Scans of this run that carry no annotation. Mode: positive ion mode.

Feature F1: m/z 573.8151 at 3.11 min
Dominant (above 33% of base peak): 474.7421 | Intermediate (8-33%): 136.0749 152.1051 171.1503 172.1554 219.1407 251.1572 267.9226 298.1532 431.9442 437.2729 442.2858 475.2507 503.0872

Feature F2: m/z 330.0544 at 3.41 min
Dominant (above 33% of base peak): 85.0657 92.0498 93.0595 108.0449 133.0854 143.0061 156.0791 245.1307 248.0374 249.9546 250.9437 256.0099 278.9443 311.0805

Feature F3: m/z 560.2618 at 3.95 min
Dominant (above 33% of base peak): 560.2642 | Minor (below 8%): 185.0629 199.1277 229.1698 239.1483 313.7031 336.8899 338.2598 468.7295 479.9453 495.6938 498.5246 506.2461 540.2432

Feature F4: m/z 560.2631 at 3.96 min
Dominant (above 33% of base peak): 560.2621 | Intermediate (8-33%): 558.2352 | Minor (below 8%): 152.9483 236.9242 249.1158 298.1476 299.9858 435.1963 475.0613 506.2334 539.2524 548.0168 554.2463 557.2447

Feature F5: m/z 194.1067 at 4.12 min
Dominant (above 33% of base peak): 107.0490 135.0448 | Intermediate (8-33%): 82.9381 97.9932 105.0702 107.0868 110.9375 136.0465 149.1339 150.0759 164.9364 172.9607 | Minor (below 8%): 98.0596 124.0887

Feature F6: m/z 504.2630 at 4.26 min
Dominant (above 33% of base peak): 504.2662 | Intermediate (8-33%): 486.2469 | Minor (below 8%): 110.0695 208.1381 224.1025 234.9102 307.0517 338.8791 362.8807 402.1388 442.2606 461.1913 461.2758 487.8216

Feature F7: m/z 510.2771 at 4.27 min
Dominant (above 33% of base peak): 510.2803 | Intermediate (8-33%): 176.9294 227.0240 234.0446 266.9783 272.1804 320.9041 337.2543 425.7150 455.2513 456.2497 474.2589 507.2770 508.2618

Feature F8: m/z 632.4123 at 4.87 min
Dominant (above 33% of base peak): 355.2639 | Intermediate (8-33%): 356.2668 373.2753 431.2780 447.2420 465.2537 | Minor (below 8%): 357.2703 374.2782 466.2576 483.2656

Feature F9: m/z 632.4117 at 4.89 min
Dominant (above 33% of base peak): 355.2638 | Intermediate (8-33%): 356.2666 373.2735 431.2775 447.2406 465.2517 466.2553 | Minor (below 8%): 337.2507 448.2462 483.2651

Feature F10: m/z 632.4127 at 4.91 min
Dominant (above 33% of base peak): 355.2643 | Intermediate (8-33%): 356.2683 373.2737 431.2763 447.2426 465.2537 466.2575 | Minor (below 8%): 374.2782 483.2664

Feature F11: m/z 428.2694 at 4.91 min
Dominant (above 33% of base peak): 355.2637 | Intermediate (8-33%): 356.2664 | Minor (below 8%): 357.2733 411.2204

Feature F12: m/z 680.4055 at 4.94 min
Dominant (above 33% of base peak): 355.2633 | Intermediate (8-33%): 356.2682 373.2697 374.2757 447.2394 465.2514 466.2575 | Minor (below 8%): 337.2524 375.2906 410.2517 428.2708 456.2345 623.4046 651.3801

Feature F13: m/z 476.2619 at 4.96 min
Dominant (above 33% of base peak): 355.2657 356.2675 447.2455 465.2547 466.2595 | Intermediate (8-33%): 245.1550 374.2800 432.2814 433.2913 448.2438 | Minor (below 8%): 337.2487 373.2747 429.2315 456.2780

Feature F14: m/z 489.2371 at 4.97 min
Dominant (above 33% of base peak): 431.2793 447.2374 465.2532 483.2630 | Intermediate (8-33%): 80.9480 209.1291 411.2290 429.2227 432.2822 433.2537 434.2461 453.2546 456.2560 456.7488

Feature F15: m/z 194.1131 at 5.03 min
Dominant (above 33% of base peak): 107.0500 135.0455 | Intermediate (8-33%): 136.0460 | Minor (below 8%): 84.9644 102.9793 109.0770 118.9466 132.0056 140.9537 149.0491

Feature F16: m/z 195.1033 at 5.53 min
Dominant (above 33% of base peak): 107.0503 108.0527 135.0452 | Intermediate (8-33%): 103.0457 103.9684 108.9973 131.9513 136.0468 150.9177 157.9983 176.0701 | Minor (below 8%): 95.0474 121.0278 137.0527

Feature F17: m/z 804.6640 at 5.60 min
Dominant (above 33% of base peak): 184.0735 | Intermediate (8-33%): 80.9486 90.9750 219.1098 226.9572 237.1540 357.1875 399.1963 457.0033 522.1682 642.2336 666.9187 | Minor (below 8%): 583.1465 791.9154

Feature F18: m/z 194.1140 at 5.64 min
Dominant (above 33% of base peak): 107.0515 135.0444 | Intermediate (8-33%): 108.0552 112.0260 114.9783 125.9821 180.8988 | Minor (below 8%): 77.0366 109.9588 131.9506 133.9876 137.9581 146.9947 155.9737

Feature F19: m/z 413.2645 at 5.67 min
Dominant (above 33% of base peak): 413.2693 | Intermediate (8-33%): 119.0858 177.0708 216.8726 339.2215 368.8907 | Minor (below 8%): 90.9764 159.1031 274.9991 282.8757 313.2076 350.8775 408.8246 411.0971

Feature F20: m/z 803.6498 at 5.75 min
Dominant (above 33% of base peak): 184.0736 | Intermediate (8-33%): 158.9679 185.0767 214.1332 234.9154 444.8286 445.9832 487.0863 613.8157 625.2098 640.0110 654.6962 708.6919 800.4862

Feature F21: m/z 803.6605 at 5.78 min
Dominant (above 33% of base peak): 184.0743 | Intermediate (8-33%): 197.1295 272.9241 298.9963 330.9097 398.8996 488.0969 669.3478 734.1406 | Minor (below 8%): 104.1060 124.9995 328.8837 496.7874 781.6169

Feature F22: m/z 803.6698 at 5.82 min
Dominant (above 33% of base peak): 184.0746 | Intermediate (8-33%): 86.0980 185.0692 226.9519 406.8580 483.0985 563.2360 | Minor (below 8%): 126.0581 128.9526 213.0962 329.1797 412.9785 500.8470 771.9008

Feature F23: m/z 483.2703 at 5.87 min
Dominant (above 33% of base peak): 437.2668 | Intermediate (8-33%): 438.2643 439.2769 | Minor (below 8%): 142.9333 177.0912 320.1878 335.1504 437.4105 445.2483 455.2740 474.7405

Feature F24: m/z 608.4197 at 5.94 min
Dominant (above 33% of base peak): 357.2789 | Intermediate (8-33%): 358.2825 431.2467 449.2573 450.2647 467.2690 | Minor (below 8%): 403.2672 432.2537 468.2730 608.4200

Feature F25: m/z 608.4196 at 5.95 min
Dominant (above 33% of base peak): 357.2790 | Intermediate (8-33%): 358.2833 431.2475 449.2587 467.2671 | Minor (below 8%): 161.1330 221.1549 275.1992 403.7705 412.2773 432.2498 450.2635

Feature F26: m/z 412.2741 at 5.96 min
Dominant (above 33% of base peak): 357.2787 | Intermediate (8-33%): 149.1345 161.1347 221.1557 358.2822 395.2253 | Minor (below 8%): 83.0860 133.1008 163.1479 181.1229 215.1807 247.1700 339.2720 359.2875

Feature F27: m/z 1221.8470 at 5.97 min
Dominant (above 33% of base peak): 437.2647 829.5547 830.5601 | Intermediate (8-33%): 438.2690 824.5431 825.5455 831.5608 | Minor (below 8%): 823.5429 826.5500 827.5376

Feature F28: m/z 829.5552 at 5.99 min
Dominant (above 33% of base peak): 437.2641 | Intermediate (8-33%): 184.0747 437.1931 438.2706 | Minor (below 8%): 415.2829 416.2816 438.1888 439.2670 829.5510

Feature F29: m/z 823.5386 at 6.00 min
Dominant (above 33% of base peak): 437.2654 823.5388 | Intermediate (8-33%): 416.0103 431.2580 432.2502 437.1745 449.2580 467.2727 468.2646 627.3820 627.8917 628.4047 766.5635 | Minor (below 8%): 327.1367

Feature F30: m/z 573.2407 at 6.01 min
Dominant (above 33% of base peak): 416.2891 437.2640 438.2674 | Intermediate (8-33%): 86.0999 140.0677 185.1256 433.2909 456.2878 467.2938 504.2349 505.2492 508.2581 513.1580 531.1765

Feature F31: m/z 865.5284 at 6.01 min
Dominant (above 33% of base peak): 473.2342 | Intermediate (8-33%): 80.9487 136.0769 176.1228 187.0796 356.2195 357.2815 437.2588 438.2755 474.2361 475.2399 600.3215 | Minor (below 8%): 435.2151 517.9529

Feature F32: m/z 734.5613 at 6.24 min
Dominant (above 33% of base peak): 184.0733 | Intermediate (8-33%): 90.9753 128.9538 264.9286 | Minor (below 8%): 86.0985 112.0896 116.0785 185.0803 210.0505 226.9588 330.9123 513.9422 600.9861 650.8587

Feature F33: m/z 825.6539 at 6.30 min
Dominant (above 33% of base peak): 184.0729 642.5811 766.5659 | Intermediate (8-33%): 158.9661 226.9528 476.8334 489.7896 617.5881 643.5863 685.6398 701.8753 767.5701 768.5756 822.6542

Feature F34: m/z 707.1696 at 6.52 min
Dominant (above 33% of base peak): 184.0726 707.1666 | Intermediate (8-33%): 125.0017 128.9510 140.0682 149.1326 164.9438 185.8884 213.0565 257.0385 303.1832 315.1880 343.1320 565.5505

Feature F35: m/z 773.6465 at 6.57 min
Dominant (above 33% of base peak): 184.0738 | Intermediate (8-33%): 185.0776 186.0789 226.9503 | Minor (below 8%): 118.9725 124.9993 146.9833 158.9651 266.2970 278.9423 320.2371 482.7645 629.5643 771.4860

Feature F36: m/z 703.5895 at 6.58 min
Dominant (above 33% of base peak): 184.0744 226.9528 | Intermediate (8-33%): 185.0735 294.8548 362.9208 | Minor (below 8%): 90.9758 184.8867 204.0870 282.2768 355.0695 367.1556 655.1925 658.4913 701.4583

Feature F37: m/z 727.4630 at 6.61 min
Dominant (above 33% of base peak): 184.0735 727.4563 | Intermediate (8-33%): 158.9641 209.0812 252.8780 310.9306 320.8687 389.8490 400.9122 478.0770 524.8378 542.4900 545.4557 600.8165

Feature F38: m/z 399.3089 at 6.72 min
Dominant (above 33% of base peak): 399.3086 | Intermediate (8-33%): 184.0697 264.2617 287.1198 | Minor (below 8%): 184.8913 204.0645 254.2474 260.9713 301.1144 335.0932 340.2062 397.2590

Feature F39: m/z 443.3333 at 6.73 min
Dominant (above 33% of base peak): 443.3351 | Intermediate (8-33%): 123.0458 123.0762 128.9528 184.8903 302.8638 | Minor (below 8%): 139.1157 284.8003 302.1865 428.3186 440.4185

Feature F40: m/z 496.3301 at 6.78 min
Dominant (above 33% of base peak): 90.9781 158.9651 226.9527 496.3287 | Minor (below 8%): 123.0385 151.0784 193.0851 194.0899 322.8849 345.2418 405.2501 417.4039 429.1771 472.3223

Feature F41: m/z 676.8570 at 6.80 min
Dominant (above 33% of base peak): 200.9522 | Intermediate (8-33%): 292.3058 336.9314 | Minor (below 8%): 123.0526 133.9693 157.1278 195.0654 201.9555 226.9557 252.8808 273.1843 378.9056 404.9122 643.6064

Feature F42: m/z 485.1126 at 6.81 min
Dominant (above 33% of base peak): 228.2314 437.2658 438.2634 485.1178 | Intermediate (8-33%): 91.0537 122.1037 128.9537 185.1328 213.0094 257.2654 282.9782 414.2600 483.2539 483.2970

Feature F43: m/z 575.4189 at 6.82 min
Dominant (above 33% of base peak): 575.4119 | Minor (below 8%): 111.0408 213.0480 248.0160 379.2892 383.2086 393.0714 394.9980 453.2586 538.7847 544.7788 572.3851 573.3129 573.5015

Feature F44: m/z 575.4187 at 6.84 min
Dominant (above 33% of base peak): 83.0634 98.0242 176.9791 197.0567 325.9986 347.8029 367.1638 416.8753 431.2740 531.4363 540.8563 553.3513 555.4509 573.3202

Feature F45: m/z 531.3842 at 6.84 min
Dominant (above 33% of base peak): 531.3857 | Intermediate (8-33%): 158.9698 200.9523 226.9570 283.2637 | Minor (below 8%): 90.9783 123.0424 170.1089 183.9594 218.9203 284.2675 349.1834 351.9450 485.4957

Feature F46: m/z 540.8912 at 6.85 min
Dominant (above 33% of base peak): 200.9519 | Intermediate (8-33%): 158.9638 256.2692 264.2693 282.2878 283.2602 284.2953 311.3006 312.3027 538.5922 539.2589 | Minor (below 8%): 182.8979 252.2671 257.2650

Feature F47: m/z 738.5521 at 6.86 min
Dominant (above 33% of base peak): 184.0735 738.5484 | Intermediate (8-33%): 146.9849 185.0754 186.0806 264.9257 537.5200 683.4991 691.5081 734.5865 735.4912 | Minor (below 8%): 200.9553 404.8354 684.5117

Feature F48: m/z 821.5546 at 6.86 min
Dominant (above 33% of base peak): 184.0740 | Intermediate (8-33%): 642.5790 766.5663 767.5717 821.5462 | Minor (below 8%): 185.0770

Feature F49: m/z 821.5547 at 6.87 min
Dominant (above 33% of base peak): 184.0736 | Intermediate (8-33%): 185.0784 642.5786 766.5718 767.5803 821.5540 | Minor (below 8%): 643.5900

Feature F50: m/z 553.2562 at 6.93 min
Dominant (above 33% of base peak): 550.6315 553.2559 | Intermediate (8-33%): 252.2680 264.2667 551.6349 | Minor (below 8%): 128.9530 226.9511 265.2632 282.2779 283.2724 295.1593 330.0952 419.1878 534.5439

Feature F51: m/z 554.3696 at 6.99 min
Dominant (above 33% of base peak): 264.2679 551.6346 554.3718 | Intermediate (8-33%): 226.9489 252.2709 518.4861 552.6314 | Minor (below 8%): 137.1358 216.9267 243.1001 244.8584 247.2457 551.3531 552.3871

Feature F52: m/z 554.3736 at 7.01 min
Dominant (above 33% of base peak): 226.9512 264.2688 551.6321 552.6384 554.3705 | Intermediate (8-33%): 158.9630 252.2671 265.2686 282.2751 283.2881 306.9185 333.1509 352.8026 551.9420

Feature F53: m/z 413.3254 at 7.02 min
Dominant (above 33% of base peak): 413.3235 | Intermediate (8-33%): 313.2182 371.1575 | Minor (below 8%): 121.0274 173.1309 197.0416 278.2845 312.1653 357.1502 411.2433

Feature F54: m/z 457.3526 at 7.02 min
Dominant (above 33% of base peak): 457.3504 | Intermediate (8-33%): 90.9770 184.8908 187.0026 202.0555 252.8814 455.2801 | Minor (below 8%): 83.0650 184.9716 227.2003 249.1123 278.0529 278.3045 321.1297

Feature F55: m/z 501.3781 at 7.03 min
Dominant (above 33% of base peak): 90.9771 158.9656 226.9521 501.3785 | Intermediate (8-33%): 184.8906 435.2307 | Minor (below 8%): 95.0722 159.9688 228.9566 252.8824 299.0992 329.1812 453.2363 454.2573

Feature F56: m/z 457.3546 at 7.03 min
Dominant (above 33% of base peak): 457.3504 | Intermediate (8-33%): 184.8904 252.8750 315.1571 | Minor (below 8%): 120.9912 138.1358 165.9988 182.8919 247.7282 371.2226 454.1435 454.4917 455.2772 455.3170

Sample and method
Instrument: maXis
Preparation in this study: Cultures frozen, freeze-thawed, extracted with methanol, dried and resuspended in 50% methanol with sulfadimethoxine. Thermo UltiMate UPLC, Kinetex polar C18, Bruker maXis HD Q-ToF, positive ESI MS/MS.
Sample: extract: methanol; strain: Clostridium sp. HGF2; time: 72 h anaerobic incubation; method: polar C18 reverse phase, positive ESI, maXis Q-ToF; run type: medium control; medium: fecal culture medium with bile salts
Title: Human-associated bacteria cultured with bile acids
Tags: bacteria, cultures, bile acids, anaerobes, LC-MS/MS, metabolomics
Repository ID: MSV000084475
